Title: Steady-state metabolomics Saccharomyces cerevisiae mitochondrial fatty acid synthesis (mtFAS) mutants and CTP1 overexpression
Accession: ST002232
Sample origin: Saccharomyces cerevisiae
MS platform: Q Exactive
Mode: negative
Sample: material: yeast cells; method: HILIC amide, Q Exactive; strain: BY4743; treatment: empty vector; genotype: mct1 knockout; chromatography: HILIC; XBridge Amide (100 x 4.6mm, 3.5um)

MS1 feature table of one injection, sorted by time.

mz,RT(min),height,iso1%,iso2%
293.127,2.89,2.5e6,-,-
267.100,2.89,2.4e6,-,-
269.116,2.89,2.4e6,-,-
280.131,2.89,2.2e6,-,-
176.094,2.89,2.1e6,-,-
265.121,2.89,2.1e6,-,-
199.099,2.89,2.0e6,-,-
319.142,2.89,2.0e6,-,-
296.126,2.89,1.9e6,-,-
290.116,2.89,1.9e6,-,-
186.067,2.89,1.9e6,-,-
307.142,2.89,1.7e6,-,-
308.126,2.89,1.7e6,-,-
281.115,2.89,1.7e6,-,-
283.095,2.89,1.5e6,-,-
227.094,2.89,1.4e6,-,-
292.095,2.89,1.4e6,-,-
306.111,2.89,1.3e6,-,-
122.025,2.90,2.7e6,-,-
135.971,2.90,1.5e6,-,-
82.030,2.91,4.6e6,-,-
82.041,2.91,4.9e6,-,-
121.030,2.92,5.5e6,-,-
110.073,2.92,1.5e6,-,-
82.041,2.94,6.7e6,-,-
121.030,2.95,4.3e6,-,-
291.111,2.97,2.2e6,-,-
305.127,2.97,2.1e6,-,-
277.095,2.97,1.4e6,-,-
121.030,2.97,5.1e6,-,-
238.085,2.97,2.5e6,-,-
175.099,2.97,1.6e6,-,-
82.030,3.00,6.5e6,-,-
97.005,3.00,2.3e6,-,-
82.041,3.03,6.6e6,-,-
82.030,3.03,6.6e6,-,-
150.031,3.03,4.2e6,-,-
131.045,3.03,3.4e6,-,-
97.005,3.03,2.8e6,-,-
119.049,3.03,2.1e6,-,-
91.034,3.03,2.1e6,-,-
141.021,3.04,3.4e6,-,-
106.005,3.04,1.5e6,-,-
106.045,3.06,4.6e6,-,-
106.037,3.06,1.7e6,-,-
82.030,3.10,5.7e6,-,-
106.045,3.10,3.8e6,-,-
124.015,3.10,1.9e6,-,-
103.018,3.10,1.4e6,-,-
130.029,3.10,1.5e6,-,-
129.034,3.12,1.8e6,-,-
336.045,3.13,1.7e6,-,-
131.072,3.13,7.2e6,-,-
100.004,3.13,2.8e6,-,-
119.062,3.14,4.5e6,-,-
135.057,3.14,3.9e6,-,-
151.051,3.14,1.8e6,-,-
98.036,3.14,1.6e6,-,-
123.057,3.14,8.6e6,7,-
177.078,3.14,7.2e6,8,-
189.078,3.14,7.1e6,11,-
82.041,3.14,6.0e6,-,-
134.073,3.14,4.3e6,-,-
138.067,3.14,4.2e6,-,-
81.046,3.14,4.1e6,-,-
164.083,3.14,2.4e6,-,-
149.083,3.14,1.6e6,-,-
180.078,3.14,1.6e6,-,-
151.063,3.15,2.3e6,-,-
218.105,3.15,2.2e6,-,-
120.061,3.15,1.6e6,-,-
81.046,3.16,3.5e6,-,-
101.061,3.17,4.3e6,-,-
126.002,3.17,2.6e6,-,-
116.051,3.17,2.6e6,-,-
128.018,3.17,1.7e6,-,-
134.895,3.18,9.0e6,-,-
82.041,3.19,5.6e6,-,-
133.052,3.19,9.2e6,-,-
215.094,3.21,2.2e6,-,-
217.073,3.21,2.1e6,-,-
244.084,3.21,1.9e6,-,-
254.105,3.21,1.5e6,-,-
285.110,3.21,1.3e6,-,-
356.103,3.21,5.3e6,-,-
201.078,3.21,4.5e6,-,-
601.158,3.21,3.1e6,-,-
187.099,3.21,2.0e6,-,-
277.084,3.21,1.6e6,-,-
188.083,3.21,1.5e6,-,-
169.000,3.21,1.4e6,-,-
342.087,3.22,8.4e6,14,-
339.088,3.22,8.0e6,12,-
396.007,3.22,7.4e6,-,-
332.059,3.22,5.6e6,-,-
535.315,3.23,1.0e7,-,-
506.325,3.23,7.2e6,29,-
135.044,3.23,2.5e6,-,-
197.072,3.23,1.4e6,-,-
298.078,3.23,1.4e6,-,-
